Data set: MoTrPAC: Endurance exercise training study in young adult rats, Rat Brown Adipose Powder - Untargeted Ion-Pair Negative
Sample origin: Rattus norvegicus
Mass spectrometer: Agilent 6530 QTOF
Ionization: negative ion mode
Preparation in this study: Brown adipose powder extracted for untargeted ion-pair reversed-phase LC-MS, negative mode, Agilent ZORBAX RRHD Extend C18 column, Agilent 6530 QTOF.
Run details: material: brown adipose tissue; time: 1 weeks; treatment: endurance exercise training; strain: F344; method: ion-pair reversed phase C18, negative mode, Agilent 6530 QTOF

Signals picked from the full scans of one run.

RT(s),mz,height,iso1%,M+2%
597,999.109,1.3e4,32,10
598,897.016,1.4e4,28,8
600,640.031,1.0e4,25,10
602,191.020,1.7e4,9,-
605,662.157,5.0e4,28,18
622,982.993,6.4e5,21,4
622,980.018,3.1e5,22,5
626,303.083,3.0e4,14,-
626,285.072,1.2e4,22,-
626,325.065,1.1e4,16,-
632,146.966,2.1e4,-,-
634,408.130,2.4e5,22,-
634,345.134,8.9e4,23,-
634,691.276,7.6e4,44,13
634,445.059,3.5e4,34,9
634,61.989,3.2e4,-,-
634,430.112,2.6e4,25,-
634,427.137,1.2e4,31,-
634,713.258,1.1e4,37,12
639,601.009,7.2e4,17,5
639,622.990,2.2e4,21,7
639,1181.042,1.8e4,37,15
639,685.986,1.8e4,21,6
639,707.968,1.5e4,18,9
640,579.027,3.8e5,17,5
641,686.142,1.2e5,24,10
641,708.124,1.1e4,32,13
641,771.119,1.1e4,30,9
644,991.209,4.2e4,43,21
644,869.127,2.0e4,35,12
644,891.109,1.6e4,32,11
645,784.151,4.3e5,33,8
645,806.132,4.8e4,39,9
645,521.983,2.8e4,14,5
649,980.049,1.1e4,28,-
650,482.978,7.0e4,14,4
650,504.960,1.6e4,-,-
656,1050.932,4.4e4,29,11
657,603.957,2.7e4,19,6
657,1068.904,1.0e4,31,47
658,505.989,2.1e6,12,3
658,1012.986,7.3e5,28,9
660,1034.966,8.7e4,26,10
666,1065.896,1.3e5,30,10
667,527.970,7.0e4,13,4
667,558.900,3.9e4,18,5
668,621.897,2.4e4,22,-
668,590.927,2.3e4,20,6
668,1056.948,1.7e4,31,-
668,1087.877,1.6e4,30,12
673,612.948,1.5e4,18,7
674,130.944,2.8e4,14,-
674,823.106,1.0e4,31,12
675,61.989,7.7e5,-,-
676,326.193,3.6e5,14,3
676,124.984,2.4e5,-,-
676,132.923,1.1e4,-,-
678,1124.087,2.1e4,47,22
679,1071.176,3.4e5,40,20
679,535.084,6.4e4,43,-
679,1082.167,1.3e4,80,-
679,1137.121,1.2e4,39,22
680,1093.157,9.3e4,39,20
680,1115.139,2.7e4,48,21
683,766.106,1.5e6,27,11
684,788.086,1.9e5,28,10
684,810.068,2.2e4,29,13
685,873.063,2.4e4,31,14
685,895.046,1.8e4,30,18
685,980.016,1.7e4,29,8
690,808.117,1.8e5,28,11
690,830.099,4.0e4,29,9
694,372.213,1.3e4,23,-
701,212.979,1.4e4,-,-
707,402.297,2.5e4,25,5
707,399.323,1.9e4,30,-
708,201.023,2.2e4,9,-
723,217.003,1.1e4,10,-
724,225.927,1.8e4,-,-
731,836.150,2.0e4,34,14
791,356.171,2.7e4,23,-
792,293.175,2.1e4,22,-
808,473.219,3.3e4,29,-
808,558.328,1.9e4,32,-
808,514.285,1.2e4,31,-
812,982.991,5.6e5,20,4
812,980.016,2.4e5,22,4
818,448.174,1.4e4,25,-
819,542.333,5.8e4,-,-
819,540.361,1.2e4,-,-
820,826.786,1.1e4,-,-
821,277.181,6.4e4,18,-
821,571.854,1.3e4,-,-
822,656.831,1.2e4,-,-
826,146.966,2.9e4,-,-
826,1019.702,1.1e4,62,-
826,401.898,1.1e4,-,-
827,542.334,8.7e5,33,7
827,539.359,4.8e5,35,8
828,486.876,1.4e4,-,-
834,367.212,1.8e4,29,-
835,59.014,2.1e4,-,-
835,741.809,1.2e4,-,-
840,401.883,1.1e4,-,-
842,470.244,1.8e4,-,-
846,982.952,2.5e4,-,-
847,470.239,1.8e4,-,-
848,571.827,1.5e4,-,-
848,741.774,1.2e4,-,-
852,486.853,1.3e4,-,-
852,826.747,1.2e4,-,-
852,401.881,1.1e4,-,-
853,501.276,2.1e4,29,7
854,911.721,1.1e4,-,-
857,494.253,1.2e4,-,-
858,146.960,2.7e4,-,-
859,656.801,1.3e4,-,-
860,979.979,1.2e4,-,-
863,265.137,2.6e5,13,5
863,529.331,4.8e4,27,8
863,350.111,2.5e4,19,-
863,435.084,1.1e4,-,-
867,297.142,3.2e5,20,5
867,561.336,4.0e4,32,-
867,382.116,3.5e4,24,9
867,520.268,1.4e4,32,-
867,722.014,1.3e4,21,10
867,806.987,1.2e4,25,-
868,467.090,2.1e4,19,8
868,552.065,1.9e4,27,-
868,637.039,1.8e4,-,-
870,124.979,8.2e4,-,-
871,205.153,2.2e4,-,-
872,1044.297,1.2e4,44,17
875,661.256,2.0e4,32,-
877,279.156,8.2e4,17,7
877,496.277,2.5e4,-,-
877,543.353,1.5e4,27,12
878,745.447,1.1e4,44,-
879,301.158,4.9e4,22,9
879,361.177,4.5e4,-,-
880,619.273,4.2e4,35,-
880,353.190,2.4e4,-,-
884,297.153,2.1e4,-,-
885,619.289,1.5e5,33,8
885,704.266,2.9e4,35,8
885,789.244,1.4e4,25,-
885,130.944,1.1e4,-,-
887,595.289,3.9e4,-,-
887,522.303,1.7e4,29,-
887,568.269,1.5e4,31,-
887,544.279,1.3e4,-,-
891,323.189,1.5e4,-,-
892,325.185,6.0e5,-,-
892,326.193,2.2e5,-,-
892,293.179,6.3e4,-,-
892,589.389,6.3e4,38,12
892,410.162,4.7e4,21,7
892,327.191,4.5e4,-,-
892,507.273,3.1e4,25,6
892,495.139,2.0e4,-,-
892,386.237,1.6e4,-,-
892,585.256,1.5e4,-,-
892,976.306,1.1e4,43,22
893,581.320,8.9e4,30,6
893,578.346,4.3e4,30,-
893,476.278,3.1e4,24,-
893,666.298,1.2e4,31,-
893,844.516,1.2e4,52,20
894,580.117,1.5e4,31,-
894,665.095,1.2e4,24,13
895,582.281,1.7e4,20,-
896,524.278,4.9e4,31,-
896,367.216,1.3e4,-,-
897,548.319,5.3e4,33,7
897,629.321,3.0e4,34,-
897,570.301,2.2e4,-,-
897,626.346,1.5e4,40,-
898,500.278,7.6e4,28,6
898,279.233,2.2e4,24,-
898,482.348,1.1e4,21,-
898,868.518,1.1e4,56,24
899,605.321,1.7e5,34,7
899,602.346,8.7e4,36,8
899,690.299,2.2e4,31,10
899,526.293,1.4e4,27,-
899,775.275,1.2e4,31,-
899,860.253,1.1e4,30,14
900,571.289,1.4e5,26,6
900,718.416,3.3e4,41,15
900,656.267,1.7e4,31,-
901,476.278,4.6e4,26,5
901,1052.336,1.6e4,45,20
902,581.321,2.8e5,29,7
902,578.346,1.6e5,30,7
902,666.298,3.7e4,28,7
902,836.254,1.9e4,34,8
902,1100.653,1.6e4,57,25
902,751.275,1.6e4,31,10
903,921.231,1.2e4,40,10
